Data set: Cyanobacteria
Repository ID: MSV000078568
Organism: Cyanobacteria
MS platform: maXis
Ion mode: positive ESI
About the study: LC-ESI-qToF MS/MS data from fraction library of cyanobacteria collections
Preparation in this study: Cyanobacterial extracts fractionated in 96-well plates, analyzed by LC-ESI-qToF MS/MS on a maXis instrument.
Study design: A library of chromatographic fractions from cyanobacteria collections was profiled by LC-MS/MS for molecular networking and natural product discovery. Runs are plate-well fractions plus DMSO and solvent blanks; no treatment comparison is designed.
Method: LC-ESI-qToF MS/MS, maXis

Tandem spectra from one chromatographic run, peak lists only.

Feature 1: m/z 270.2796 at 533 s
270.276/1.00; 241.113/0.09; 193.058/0.08; 231.842/0.07; 140.950/0.06; 161.101/0.05

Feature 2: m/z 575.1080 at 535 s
307.222/1.00; 301.211/0.12; 308.227/0.10; 437.172/0.09; 309.230/0.08; 307.162/0.08; 305.250/0.08; 107.963/0.07; 254.119/0.07; 384.178/0.07; 301.167/0.07; 289.166/0.07; 554.978/0.07; 225.047/0.06; 494.576/0.06; 189.116/0.06; 292.256/0.06; 505.279/0.06

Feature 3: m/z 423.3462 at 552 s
423.342/1.00; 288.919/0.15; 321.145/0.08; 311.323/0.07; 189.028/0.07; 237.161/0.07; 292.904/0.07; 376.910/0.07; 307.225/0.06; 220.032/0.06; 220.934/0.06; 241.927/0.06; 336.340/0.06; 421.258/0.06; 291.074/0.05; 331.311/0.05; 327.208/0.05; 344.243/0.05

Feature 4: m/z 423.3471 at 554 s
423.342/1.00; 288.924/0.13; 334.827/0.10; 216.921/0.08; 295.994/0.08; 401.662/0.08; 331.219/0.08; 379.278/0.08; 184.883/0.07; 281.089/0.07; 376.886/0.07; 316.192/0.07; 384.190/0.07; 226.938/0.06; 288.918/0.06; 320.724/0.06; 421.250/0.05

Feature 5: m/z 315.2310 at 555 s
315.228/1.00; 235.203/0.32; 217.192/0.29; 109.099/0.24; 123.114/0.15; 121.105/0.13; 281.254/0.11; 175.161/0.11; 189.162/0.10; 122.960/0.10; 159.114/0.10; 221.191/0.09; 248.148/0.09; 157.119/0.09; 160.881/0.09; 151.155/0.09; 155.105/0.08; 125.099/0.08

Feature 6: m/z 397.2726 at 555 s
397.270/1.00; 327.226/0.07; 160.992/0.07; 190.997/0.06; 313.169/0.05; 232.142/0.05; 353.239/0.04; 301.208/0.04; 158.159/0.04; 229.035/0.04; 331.162/0.04; 341.844/0.04; 383.347/0.04

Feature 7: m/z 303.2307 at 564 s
303.230/1.00; 241.191/0.04; 253.214/0.04; 105.069/0.03; 189.164/0.03; 301.214/0.03; 207.174/0.03; 219.175/0.03; 232.217/0.02; 208.175/0.02; 139.109/0.02; 242.770/0.02; 149.141/0.02; 121.100/0.02; 149.095/0.02; 249.185/0.02; 294.276/0.02; 173.105/0.02

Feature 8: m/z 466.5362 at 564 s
466.533/1.00; 334.767/0.04; 410.008/0.04; 194.927/0.03; 300.343/0.03; 295.992/0.03; 258.220/0.03; 229.987/0.03; 338.177/0.03; 307.221/0.03; 364.219/0.03; 386.231/0.03; 447.823/0.03; 451.373/0.03; 226.945/0.03

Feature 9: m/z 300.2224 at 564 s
300.222/1.00; 253.215/0.89; 298.322/0.44; 294.184/0.41; 235.208/0.34; 217.191/0.33; 109.100/0.31; 255.121/0.31; 281.741/0.31; 131.082/0.30; 157.015/0.29; 121.102/0.28; 291.173/0.28; 110.102/0.27; 258.246/0.27; 101.056/0.27; 231.871/0.26; 207.194/0.25

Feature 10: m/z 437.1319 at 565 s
437.130/1.00; 277.177/0.33; 278.175/0.12; 320.865/0.08; 307.220/0.08; 288.925/0.07; 182.940/0.07; 371.166/0.06; 316.150/0.05; 218.141/0.05; 184.935/0.05; 189.801/0.05; 239.210/0.05; 435.234/0.05; 177.159/0.04; 217.077/0.04; 121.098/0.04; 158.969/0.04

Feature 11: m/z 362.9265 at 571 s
226.950/1.00; 158.962/0.51; 361.267/0.21; 361.308/0.14; 361.226/0.13; 194.169/0.12; 208.086/0.11; 242.931/0.11; 293.202/0.11; 228.961/0.10; 133.095/0.09; 149.023/0.09; 263.149/0.09; 360.334/0.09; 185.040/0.09; 255.171/0.09; 272.030/0.09; 275.108/0.09

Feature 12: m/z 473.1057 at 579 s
471.103/1.00; 473.102/0.68; 172.116/0.30; 116.051/0.16; 200.955/0.09; 286.030/0.08; 471.328/0.07; 173.115/0.07; 288.030/0.07; 117.056/0.06; 211.027/0.05; 174.115/0.05; 158.928/0.05; 194.141/0.05; 381.736/0.05; 151.147/0.05; 181.007/0.05; 352.657/0.05

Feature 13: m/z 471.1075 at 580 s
471.104/1.00; 172.115/0.33; 468.538/0.11; 270.024/0.10; 173.115/0.09; 469.533/0.08; 154.999/0.08; 335.195/0.07; 116.051/0.07; 286.028/0.06; 128.148/0.06; 288.033/0.06; 205.022/0.06; 361.684/0.06; 218.930/0.05; 267.141/0.05; 268.035/0.05; 159.092/0.05

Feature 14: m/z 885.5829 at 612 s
495.296/1.00; 494.563/0.62; 413.265/0.36; 496.302/0.28; 495.565/0.21; 414.267/0.13; 885.571/0.07; 301.134/0.06; 497.303/0.04; 495.409/0.03; 497.567/0.03; 432.754/0.03; 226.950/0.03; 455.291/0.03; 492.025/0.03; 387.215/0.03; 513.289/0.03; 601.338/0.03

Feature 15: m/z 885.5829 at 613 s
494.563/1.00; 495.297/0.70; 495.568/0.45; 413.267/0.33; 496.299/0.23; 414.268/0.14; 226.952/0.14; 496.570/0.10; 362.925/0.10; 497.304/0.08; 497.339/0.08; 781.802/0.08; 454.310/0.08; 301.136/0.08; 158.962/0.07; 471.114/0.07; 335.115/0.07; 727.242/0.07

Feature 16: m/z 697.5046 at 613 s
307.224/1.00; 413.265/0.54; 308.227/0.33; 414.271/0.18; 301.137/0.13; 226.947/0.12; 430.909/0.10; 176.044/0.08; 415.264/0.08; 652.559/0.08; 548.997/0.08; 239.130/0.07; 563.894/0.07; 306.175/0.07; 416.265/0.07; 220.931/0.06; 693.396/0.06; 341.231/0.06

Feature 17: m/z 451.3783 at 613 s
451.373/1.00; 413.263/0.47; 449.204/0.16; 449.259/0.09; 250.943/0.08; 413.010/0.08; 250.109/0.08; 353.109/0.07; 350.812/0.07; 182.897/0.07; 414.213/0.07; 384.042/0.06; 449.141/0.06; 414.251/0.06

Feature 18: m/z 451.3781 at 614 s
451.372/1.00; 413.262/0.22; 317.900/0.06; 291.298/0.05

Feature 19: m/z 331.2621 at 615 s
331.260/1.00; 329.238/0.06; 121.100/0.05; 258.857/0.03; 147.117/0.03; 168.066/0.03; 105.073/0.03; 171.123/0.03; 292.307/0.03; 329.321/0.03; 329.137/0.03; 204.148/0.02; 288.237/0.02; 135.091/0.02; 145.097/0.02; 243.210/0.02; 191.182/0.02; 269.956/0.02

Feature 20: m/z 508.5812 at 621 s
508.575/1.00; 238.903/0.04; 270.318/0.04; 102.091/0.04; 301.216/0.04; 464.545/0.04; 139.076/0.04; 245.117/0.04; 341.364/0.04; 284.286/0.04; 390.163/0.04; 488.831/0.04; 256.266/0.04; 306.897/0.04; 158.967/0.04; 137.092/0.03; 283.869/0.03; 460.338/0.03

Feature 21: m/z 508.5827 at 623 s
508.579/1.00; 284.291/0.10; 332.171/0.09; 270.315/0.09; 214.873/0.07; 106.950/0.07; 238.254/0.07; 506.565/0.07; 256.268/0.06; 451.773/0.06; 132.034/0.06; 153.126/0.06; 309.893/0.06; 163.070/0.06; 244.893/0.06; 252.881/0.06; 308.758/0.06; 256.303/0.06

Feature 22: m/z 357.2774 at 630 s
357.277/1.00; 355.277/0.14; 191.081/0.04; 171.136/0.04; 289.143/0.04; 332.302/0.04; 310.907/0.04; 323.308/0.04; 331.907/0.04; 355.182/0.04; 232.056/0.04; 158.962/0.03; 338.342/0.03; 264.271/0.03; 288.923/0.03; 316.190/0.03; 241.124/0.03; 287.085/0.03

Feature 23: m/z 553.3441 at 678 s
497.277/1.00; 498.282/0.40; 441.215/0.11; 499.286/0.07; 538.308/0.05; 550.576/0.04; 442.216/0.03; 551.510/0.03; 551.635/0.03

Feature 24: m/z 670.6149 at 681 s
670.612/1.00; 668.592/0.19; 226.951/0.14; 566.895/0.09; 227.953/0.08; 158.960/0.07; 362.933/0.06; 228.955/0.06; 303.129/0.05; 311.296/0.05; 243.133/0.05; 556.801/0.05; 336.933/0.04; 531.407/0.04; 430.908/0.04; 467.214/0.04; 667.713/0.04; 668.310/0.04

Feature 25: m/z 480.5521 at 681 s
480.550/1.00; 441.290/0.11; 439.142/0.06; 158.074/0.05; 228.281/0.04; 440.236/0.04; 184.900/0.04; 381.306/0.04; 116.025/0.04; 478.131/0.04; 256.269/0.03; 442.298/0.03; 412.466/0.03; 210.222/0.03; 242.285/0.03; 477.453/0.03; 284.296/0.03; 149.131/0.03

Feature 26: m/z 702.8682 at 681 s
430.913/1.00; 226.951/0.58; 158.961/0.31; 498.901/0.20; 362.925/0.15; 635.449/0.14; 566.894/0.13; 260.913/0.11; 294.709/0.11; 431.915/0.10; 569.425/0.10; 307.232/0.10; 565.064/0.10; 296.931/0.09; 227.965/0.09; 700.735/0.09; 467.528/0.08; 472.906/0.08

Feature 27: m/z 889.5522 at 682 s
889.546/1.00; 611.252/0.70; 551.227/0.69; 612.256/0.28; 362.928/0.23; 552.233/0.21; 226.951/0.21; 610.244/0.18; 539.245/0.13; 887.575/0.12; 622.833/0.11; 366.912/0.11; 478.205/0.11; 609.271/0.11; 582.917/0.10; 613.252/0.10; 887.693/0.10; 158.962/0.09

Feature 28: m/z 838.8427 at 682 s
226.951/1.00; 566.889/0.27; 702.864/0.26; 158.962/0.20; 362.925/0.17; 838.855/0.16; 430.913/0.15; 634.879/0.14; 770.871/0.11; 835.658/0.11; 569.373/0.09; 703.894/0.08; 463.217/0.07; 317.206/0.07; 243.927/0.07; 431.925/0.07; 362.689/0.06; 399.258/0.06

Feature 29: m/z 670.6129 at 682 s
670.610/1.00; 226.950/0.23; 668.589/0.22; 362.929/0.11; 430.916/0.05; 283.263/0.05; 566.890/0.04; 656.611/0.04; 319.233/0.03; 498.914/0.03; 267.090/0.03; 135.052/0.03; 668.490/0.03; 90.976/0.03; 513.811/0.03; 667.095/0.03; 148.114/0.03; 648.423/0.02

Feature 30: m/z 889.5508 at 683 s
611.247/1.00; 889.549/0.41; 551.231/0.31; 610.244/0.26; 612.252/0.25; 552.241/0.16; 613.251/0.10; 226.954/0.09; 498.894/0.09; 671.611/0.07; 887.559/0.07; 539.241/0.07; 553.234/0.07; 582.250/0.07; 608.279/0.07; 886.569/0.07; 484.834/0.07; 579.210/0.06
